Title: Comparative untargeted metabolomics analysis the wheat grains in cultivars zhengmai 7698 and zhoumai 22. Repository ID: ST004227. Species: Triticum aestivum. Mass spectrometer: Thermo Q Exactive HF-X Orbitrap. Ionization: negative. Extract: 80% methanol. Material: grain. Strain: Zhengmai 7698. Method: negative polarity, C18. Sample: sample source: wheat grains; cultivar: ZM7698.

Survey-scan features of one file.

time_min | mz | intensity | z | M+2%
4.97 | 352.089 | 1.3e6 | - | -
4.98 | 309.119 | 7.1e6 | 1 | -
4.98 | 212.056 | 2.2e6 | - | -
4.98 | 331.104 | 1.6e6 | - | -
4.98 | 377.108 | 1.2e6 | - | -
4.99 | 198.077 | 1.4e6 | - | -
4.99 | 411.151 | 1.2e6 | - | -
5.00 | 493.157 | 4.0e6 | - | -
5.00 | 491.141 | 3.4e6 | 1 | -
5.00 | 577.178 | 2.3e6 | - | -
5.00 | 395.065 | 1.3e6 | - | -
5.00 | 351.131 | 1.2e6 | - | -
5.01 | 769.242 | 6.8e6 | 1 | 10
5.01 | 315.073 | 6.1e6 | 1 | -
5.01 | 181.050 | 3.7e6 | - | -
5.01 | 294.030 | 2.9e6 | - | -
5.01 | 521.152 | 2.3e6 | 1 | -
5.01 | 300.047 | 1.3e6 | - | -
5.01 | 147.044 | 1.2e6 | - | -
5.02 | 300.110 | 5.2e6 | 1 | -
5.02 | 343.116 | 5.0e6 | 1 | -
5.02 | 329.088 | 3.1e6 | 1 | -
5.02 | 494.141 | 2.0e6 | - | -
5.02 | 389.122 | 1.6e6 | - | -
5.02 | 170.045 | 1.5e6 | - | -
5.02 | 365.098 | 1.4e6 | - | -
5.02 | 322.093 | 1.1e6 | - | -
5.03 | 419.168 | 1.1e6 | - | -
5.04 | 196.061 | 3.8e6 | - | -
5.04 | 385.083 | 3.1e6 | 1 | -
5.04 | 479.178 | 1.2e6 | - | -
5.04 | 386.109 | 1.1e6 | - | -
5.05 | 448.144 | 3.8e6 | 1 | -
5.05 | 382.101 | 3.8e6 | 1 | -
5.05 | 441.162 | 2.1e6 | 1 | -
5.05 | 357.089 | 1.9e6 | - | -
5.05 | 339.120 | 1.1e6 | - | -
5.06 | 629.171 | 4.0e6 | 1 | -
5.06 | 675.176 | 2.7e6 | 1 | -
5.06 | 139.003 | 1.2e6 | - | -
5.07 | 146.081 | 5.2e6 | 1 | -
5.07 | 523.293 | 5.0e6 | 1 | -
5.07 | 666.190 | 3.7e6 | 1 | -
5.07 | 354.078 | 2.1e6 | - | -
5.07 | 276.062 | 1.8e6 | - | -
5.07 | 459.197 | 1.6e6 | - | -
5.07 | 240.085 | 1.5e6 | - | -
5.07 | 109.028 | 1.2e6 | - | -
5.07 | 302.056 | 1.1e6 | - | -
5.08 | 472.146 | 2.5e6 | 1 | -
5.08 | 715.232 | 1.8e6 | 1 | -
5.08 | 403.125 | 1.6e6 | - | -
5.08 | 335.077 | 1.6e6 | - | -
5.08 | 221.004 | 1.1e6 | - | -
5.08 | 398.109 | 1.1e6 | - | -
5.08 | 199.022 | 1.1e6 | - | -
5.08 | 249.124 | 1.8e6 | - | -
5.08 | 299.081 | 1.5e6 | - | -
5.08 | 359.066 | 1.1e6 | - | -
5.09 | 366.106 | 5.8e6 | 1 | -
5.09 | 116.927 | 4.1e6 | - | -
5.09 | 184.061 | 3.7e6 | - | -
5.09 | 347.096 | 2.7e6 | - | -
5.09 | 681.226 | 1.7e6 | - | -
5.09 | 343.103 | 1.5e6 | - | -
5.09 | 236.056 | 1.4e6 | - | -
5.09 | 221.947 | 1.3e6 | - | -
5.11 | 353.099 | 4.2e6 | 1 | -
5.11 | 252.013 | 3.3e6 | 2 | -
5.11 | 449.128 | 2.0e6 | - | -
5.11 | 493.064 | 1.8e6 | - | -
5.12 | 651.216 | 3.7e6 | 1 | -
5.12 | 206.046 | 3.3e6 | - | -
5.12 | 197.045 | 2.9e6 | - | -
5.12 | 637.199 | 2.2e6 | 1 | -
5.12 | 535.167 | 1.4e6 | - | -
5.12 | 779.188 | 1.3e6 | - | -
5.13 | 381.215 | 7.0e6 | 1 | -
5.13 | 211.061 | 6.3e6 | 1 | -
5.13 | 233.103 | 3.0e6 | - | -
5.13 | 355.104 | 2.6e6 | - | -
5.13 | 189.076 | 2.4e6 | - | -
5.13 | 144.045 | 1.7e6 | - | -
5.13 | 146.024 | 1.5e6 | - | -
5.13 | 379.161 | 1.5e6 | - | -
5.13 | 316.948 | 1.3e6 | - | -
5.13 | 119.049 | 1.1e6 | - | -
5.14 | 379.125 | 5.5e6 | 1 | -
5.14 | 291.146 | 4.1e6 | 1 | -
5.14 | 187.061 | 1.7e6 | - | -
5.14 | 232.083 | 1.5e6 | - | -
5.15 | 311.081 | 5.2e6 | - | -
5.15 | 621.204 | 3.9e6 | 1 | -
5.15 | 248.961 | 2.8e6 | - | -
5.15 | 323.098 | 1.8e6 | - | -
5.15 | 373.102 | 1.5e6 | - | -
5.15 | 716.323 | 1.4e6 | - | -
5.15 | 621.166 | 1.2e6 | - | -
5.15 | 392.066 | 1.1e6 | - | -
5.15 | 258.098 | 1.1e6 | - | -
5.16 | 241.072 | 8.3e6 | 1 | -
5.16 | 488.141 | 4.5e6 | 1 | -
5.16 | 507.172 | 3.6e6 | 1 | -
5.16 | 307.130 | 2.3e6 | - | -
5.16 | 289.120 | 2.3e6 | - | -
5.16 | 369.131 | 1.4e6 | - | -
5.16 | 543.151 | 1.3e6 | - | -
5.17 | 387.115 | 6.3e6 | 1 | -
5.17 | 572.124 | 6.3e6 | 1 | -
5.17 | 503.162 | 5.5e6 | 1 | -
5.17 | 474.119 | 3.7e6 | - | -
5.17 | 801.247 | 3.3e6 | 1 | -
5.17 | 134.024 | 2.7e6 | - | -
5.17 | 125.023 | 1.9e6 | - | -
5.17 | 381.177 | 1.8e6 | - | -
5.17 | 321.156 | 1.4e6 | - | -
5.17 | 487.146 | 1.2e6 | - | -
5.17 | 640.112 | 1.1e6 | - | -
5.17 | 526.118 | 1.1e6 | - | -
5.18 | 517.157 | 8.1e6 | 1 | -
5.18 | 549.167 | 3.9e6 | 1 | -
5.18 | 475.146 | 2.8e6 | - | -
5.18 | 225.039 | 1.7e6 | - | -
5.18 | 134.046 | 1.5e6 | - | -
5.18 | 371.135 | 1.5e6 | - | -
5.18 | 352.104 | 1.3e6 | - | -
5.18 | 149.024 | 1.2e6 | - | -
5.18 | 159.065 | 1.2e6 | - | -
5.19 | 351.120 | 6.9e6 | 1 | -
5.19 | 227.140 | 2.7e6 | - | -
5.19 | 293.124 | 2.4e6 | - | -
5.19 | 423.091 | 2.2e6 | - | -
5.19 | 247.119 | 1.8e6 | - | -
5.19 | 187.108 | 1.6e6 | - | -
5.19 | 457.172 | 1.6e6 | - | -
5.19 | 185.045 | 1.5e6 | - | -
5.19 | 183.030 | 1.3e6 | - | -
5.19 | 259.130 | 1.2e6 | - | -
5.19 | 226.987 | 1.2e6 | - | -
5.19 | 382.075 | 1.1e6 | - | -
5.19 | 141.018 | 1.1e6 | - | -
5.20 | 210.040 | 5.6e6 | - | -
5.20 | 360.093 | 5.1e6 | 1 | -
5.20 | 409.076 | 3.4e6 | 1 | -
5.20 | 725.194 | 2.4e6 | 1 | -
5.20 | 166.050 | 1.1e6 | - | -
5.21 | 472.103 | 2.9e6 | 1 | -
5.22 | 409.136 | 3.5e6 | - | -
5.22 | 275.151 | 2.3e6 | - | -
5.22 | 407.045 | 2.2e6 | - | -
5.22 | 557.209 | 2.1e6 | - | -
5.22 | 431.120 | 1.4e6 | - | -
5.22 | 199.002 | 1.4e6 | - | -
5.22 | 392.150 | 1.3e6 | - | -
5.22 | 152.034 | 1.3e6 | - | -
5.22 | 337.151 | 1.2e6 | - | -
5.22 | 227.092 | 1.2e6 | - | -
5.22 | 373.115 | 1.0e6 | - | -
5.23 | 261.041 | 5.7e6 | - | -
5.23 | 305.161 | 4.4e6 | 1 | -
5.23 | 333.041 | 4.4e6 | 1 | -
5.23 | 335.173 | 3.6e6 | - | -
5.23 | 485.092 | 2.7e6 | - | -
5.23 | 196.025 | 2.2e6 | - | -
5.23 | 263.039 | 2.0e6 | - | -
5.23 | 297.098 | 1.9e6 | - | -
5.23 | 547.167 | 1.9e6 | - | -
5.23 | 507.073 | 1.8e6 | - | -
5.23 | 381.081 | 1.7e6 | - | -
5.23 | 565.129 | 1.7e6 | - | -
5.23 | 377.086 | 1.6e6 | - | -
5.23 | 227.103 | 1.5e6 | - | -
5.23 | 597.220 | 1.4e6 | - | -
5.23 | 186.055 | 1.4e6 | - | -
5.23 | 249.062 | 1.3e6 | - | -
5.23 | 711.261 | 1.2e6 | - | -
5.23 | 459.188 | 1.1e6 | - | -
5.23 | 443.193 | 7.7e6 | 1 | -
5.23 | 171.011 | 7.0e6 | - | -
5.23 | 217.108 | 6.4e6 | - | -
5.23 | 655.227 | 6.3e6 | 1 | -
5.23 | 534.147 | 6.0e6 | 1 | -
5.23 | 407.172 | 5.6e6 | 1 | -
5.23 | 503.141 | 4.0e6 | - | -
5.23 | 367.104 | 3.8e6 | - | -
5.23 | 469.097 | 3.8e6 | - | -
5.23 | 451.137 | 3.7e6 | 1 | -
5.23 | 130.065 | 2.9e6 | - | -
5.23 | 199.061 | 2.6e6 | - | -
5.23 | 518.152 | 2.6e6 | - | -
5.23 | 665.158 | 2.6e6 | 1 | -
5.23 | 545.199 | 2.3e6 | - | -
5.23 | 204.080 | 2.2e6 | - | -
5.23 | 491.124 | 2.2e6 | - | -
5.23 | 249.088 | 2.1e6 | - | -
5.23 | 159.092 | 1.8e6 | - | -
5.23 | 255.087 | 1.7e6 | - | -
5.23 | 261.134 | 1.6e6 | - | -
5.23 | 249.019 | 1.5e6 | - | -
5.23 | 487.113 | 1.4e6 | - | -
5.23 | 723.212 | 1.4e6 | - | -
5.23 | 327.108 | 1.4e6 | - | -
5.23 | 643.176 | 1.3e6 | - | -
5.23 | 881.300 | 1.3e6 | - | -
5.23 | 401.028 | 1.3e6 | - | -
5.23 | 235.004 | 1.2e6 | - | -
5.23 | 157.076 | 1.1e6 | - | -
5.23 | 525.123 | 1.1e6 | - | -
5.23 | 217.013 | 1.1e6 | - | -
5.23 | 267.072 | 1.0e6 | - | -
5.24 | 485.188 | 8.1e6 | 1 | -
5.24 | 579.136 | 7.8e6 | 1 | -
5.24 | 293.052 | 3.4e6 | - | -
5.24 | 695.268 | 1.9e6 | - | -
5.24 | 679.210 | 1.6e6 | - | -
5.24 | 287.035 | 1.6e6 | - | -
5.24 | 513.182 | 1.4e6 | - | -
5.24 | 626.174 | 1.2e6 | - | -
5.24 | 527.155 | 1.2e6 | - | -
5.24 | 357.120 | 1.1e6 | - | -
5.24 | 317.063 | 1.1e6 | - | -
5.25 | 447.187 | 4.7e6 | 1 | -
5.25 | 423.151 | 4.4e6 | 1 | -
5.25 | 175.060 | 4.4e6 | - | -
5.25 | 549.206 | 4.3e6 | 1 | -
5.25 | 445.135 | 3.6e6 | 1 | -
5.25 | 219.123 | 2.4e6 | - | -
5.25 | 215.092 | 2.3e6 | - | -
5.25 | 251.093 | 1.7e6 | - | -
5.25 | 551.177 | 1.6e6 | - | -
5.25 | 451.256 | 1.6e6 | - | -
5.25 | 222.983 | 1.5e6 | - | -
5.25 | 265.036 | 1.4e6 | - | -
5.25 | 134.036 | 1.3e6 | - | -
5.25 | 453.162 | 1.1e6 | - | -
5.25 | 381.095 | 1.1e6 | - | -
5.25 | 450.126 | 1.0e6 | - | -
5.26 | 116.071 | 3.1e6 | - | -
5.26 | 144.066 | 3.0e6 | - | -
5.26 | 519.173 | 2.4e6 | - | -
5.26 | 559.167 | 2.2e6 | - | -
5.26 | 243.051 | 2.2e6 | - | -
5.26 | 315.145 | 1.9e6 | - | -
5.26 | 224.054 | 1.5e6 | - | -
5.26 | 585.182 | 1.4e6 | - | -
5.26 | 190.050 | 1.2e6 | - | -
5.26 | 473.130 | 1.2e6 | - | -
5.26 | 335.126 | 1.2e6 | - | -
5.27 | 305.070 | 6.3e6 | 1 | -
5.27 | 181.050 | 4.4e6 | - | -
5.27 | 449.146 | 2.7e6 | - | -
5.27 | 555.173 | 2.4e6 | - | -
5.27 | 301.129 | 2.0e6 | - | -
5.27 | 249.040 | 1.9e6 | - | -
5.27 | 163.001 | 1.3e6 | - | -
5.27 | 465.144 | 1.2e6 | - | -
5.27 | 162.031 | 1.1e6 | - | -
5.27 | 345.118 | 1.1e6 | - | -
5.28 | 293.100 | 3.1e6 | - | -
5.28 | 289.166 | 2.0e6 | - | -
5.28 | 525.162 | 1.9e6 | - | -
5.28 | 158.987 | 1.8e6 | - | -
5.28 | 120.990 | 1.7e6 | - | -
5.28 | 327.052 | 1.3e6 | - | -
5.28 | 183.007 | 1.2e6 | - | -
5.28 | 405.102 | 1.1e6 | - | -
5.29 | 489.162 | 4.9e6 | 1 | -
5.29 | 265.072 | 4.1e6 | - | -
5.29 | 452.220 | 2.8e6 | - | -
5.29 | 400.125 | 2.1e6 | - | -
5.29 | 755.181 | 1.8e6 | - | -
5.29 | 171.066 | 1.7e6 | - | -
5.29 | 333.157 | 1.6e6 | - | -
5.29 | 789.213 | 1.5e6 | - | -
5.29 | 514.183 | 1.1e6 | - | -
5.30 | 303.146 | 3.9e6 | - | -
5.30 | 182.045 | 2.8e6 | - | -
5.30 | 250.033 | 2.6e6 | - | -
5.30 | 123.031 | 2.0e6 | - | -
5.30 | 591.266 | 1.6e6 | - | -
5.30 | 190.054 | 1.0e6 | - | -
5.31 | 117.055 | 4.2e6 | - | -
5.31 | 325.095 | 2.9e6 | - | -
5.31 | 495.118 | 2.3e6 | - | -
5.31 | 152.011 | 2.1e6 | - | -
5.31 | 319.176 | 2.0e6 | - | -
5.31 | 177.091 | 1.7e6 | - | -
5.31 | 272.015 | 1.6e6 | - | -
5.31 | 204.027 | 1.5e6 | - | -
5.31 | 201.076 | 1.5e6 | - | -
5.31 | 901.241 | 1.3e6 | 1 | -
5.31 | 743.183 | 1.1e6 | - | -
5.32 | 165.055 | 5.0e6 | - | -
5.32 | 699.117 | 4.5e6 | 1 | -
5.32 | 167.034 | 4.3e6 | - | -
5.32 | 485.204 | 4.3e6 | 1 | -
5.32 | 135.044 | 3.6e6 | - | -
5.32 | 337.091 | 3.2e6 | - | -
5.32 | 207.102 | 3.2e6 | - | -
5.32 | 623.163 | 2.9e6 | 1 | -
5.32 | 585.123 | 2.6e6 | 1 | -
5.32 | 523.165 | 1.6e6 | - | -
5.32 | 225.113 | 1.6e6 | - | -
5.32 | 118.991 | 1.6e6 | - | -
5.32 | 621.100 | 1.3e6 | - | -
5.32 | 275.104 | 1.1e6 | - | -
5.32 | 721.098 | 1.0e6 | - | -
5.33 | 244.028 | 4.8e6 | - | -
5.33 | 713.173 | 4.6e6 | 1 | -
5.33 | 277.123 | 3.7e6 | - | -
5.33 | 633.204 | 3.6e6 | 1 | -
5.33 | 389.182 | 3.1e6 | - | -
5.33 | 364.161 | 3.1e6 | - | -
5.33 | 232.083 | 2.7e6 | - | -
5.33 | 639.193 | 2.1e6 | 1 | -
5.33 | 413.109 | 2.0e6 | - | -
5.33 | 239.056 | 1.6e6 | - | -
5.33 | 166.995 | 1.5e6 | - | -
5.33 | 661.140 | 1.2e6 | - | -
5.33 | 232.119 | 1.2e6 | - | -
5.33 | 254.065 | 1.1e6 | - | -
5.34 | 162.982 | 2.2e6 | - | -
5.34 | 307.086 | 1.8e6 | - | -
5.34 | 196.984 | 1.8e6 | - | -
5.34 | 837.187 | 1.8e6 | - | -
5.34 | 285.135 | 1.5e6 | - | -
5.34 | 887.284 | 1.3e6 | - | -
5.34 | 507.152 | 1.2e6 | - | -
5.34 | 229.108 | 1.2e6 | - | -
5.34 | 363.121 | 1.1e6 | - | -
5.35 | 161.081 | 6.5e6 | - | -
5.35 | 216.993 | 1.8e6 | - | -
5.35 | 272.024 | 1.6e6 | - | -
5.35 | 153.091 | 1.2e6 | - | -
5.35 | 346.114 | 1.2e6 | - | -
5.35 | 231.124 | 1.1e6 | - | -
5.36 | 195.066 | 5.1e6 | - | -
5.36 | 225.077 | 3.6e6 | - | -
5.36 | 857.274 | 2.9e6 | 1 | -
5.36 | 611.199 | 2.8e6 | - | -
5.36 | 191.107 | 2.0e6 | - | -
5.36 | 450.102 | 1.4e6 | - | -
5.36 | 150.031 | 1.2e6 | - | -
5.37 | 381.141 | 6.5e6 | 1 | -
5.37 | 545.130 | 5.8e6 | 1 | -
5.37 | 177.019 | 5.7e6 | - | -
5.37 | 209.004 | 5.0e6 | - | -
5.37 | 168.042 | 4.6e6 | - | -
5.37 | 342.121 | 3.6e6 | - | -
5.37 | 485.179 | 3.2e6 | - | -
5.37 | 387.130 | 2.5e6 | - | -
5.37 | 343.085 | 2.4e6 | - | -
5.37 | 455.118 | 2.4e6 | - | -
5.37 | 519.209 | 2.2e6 | - | -
5.37 | 300.109 | 2.1e6 | - | -
5.37 | 267.088 | 2.0e6 | - | -
5.37 | 581.188 | 2.0e6 | - | -
5.37 | 148.076 | 1.9e6 | - | -
5.37 | 807.177 | 1.9e6 | 1 | -
5.37 | 577.215 | 1.8e6 | - | -
5.37 | 251.054 | 1.6e6 | - | -
5.37 | 259.130 | 1.6e6 | - | -
5.37 | 499.108 | 1.4e6 | - | -
5.37 | 553.156 | 1.3e6 | - | -
5.37 | 605.173 | 1.3e6 | - | -
5.37 | 261.088 | 1.3e6 | - | -
5.37 | 407.157 | 1.3e6 | - | -
5.37 | 425.089 | 1.3e6 | - | -
5.37 | 539.177 | 1.2e6 | - | -
5.37 | 283.050 | 1.1e6 | - | -
5.37 | 575.199 | 1.1e6 | - | -
5.37 | 523.146 | 1.1e6 | - | -
5.38 | 183.066 | 3.2e6 | - | -
5.38 | 281.067 | 3.1e6 | - | -
5.38 | 179.035 | 2.9e6 | - | -
5.38 | 329.140 | 1.8e6 | - | -
5.38 | 457.136 | 1.3e6 | - | -
5.38 | 240.974 | 1.1e6 | - | -
5.39 | 194.988 | 6.6e6 | - | -
5.39 | 332.125 | 6.1e6 | 1 | -
5.39 | 186.982 | 2.4e6 | - | -
5.39 | 354.107 | 2.0e6 | - | -
5.39 | 321.095 | 1.5e6 | - | -
5.39 | 139.039 | 1.5e6 | - | -
5.39 | 533.188 | 1.2e6 | - | -
5.39 | 257.103 | 1.1e6 | - | -
5.40 | 581.225 | 5.1e6 | 1 | -
5.40 | 459.151 | 3.5e6 | - | -
5.40 | 603.171 | 3.4e6 | 1 | -
5.40 | 417.178 | 3.1e6 | - | -
5.40 | 484.183 | 2.3e6 | - | -
5.40 | 259.119 | 2.0e6 | - | -
5.40 | 145.007 | 1.8e6 | - | -
5.40 | 322.093 | 1.4e6 | - | -
5.40 | 530.188 | 1.3e6 | - | -
5.41 | 345.117 | 3.2e6 | - | -
5.41 | 459.111 | 2.5e6 | - | -
5.41 | 633.180 | 2.3e6 | - | -
5.41 | 547.240 | 2.2e6 | - | -
5.41 | 359.114 | 2.2e6 | - | -
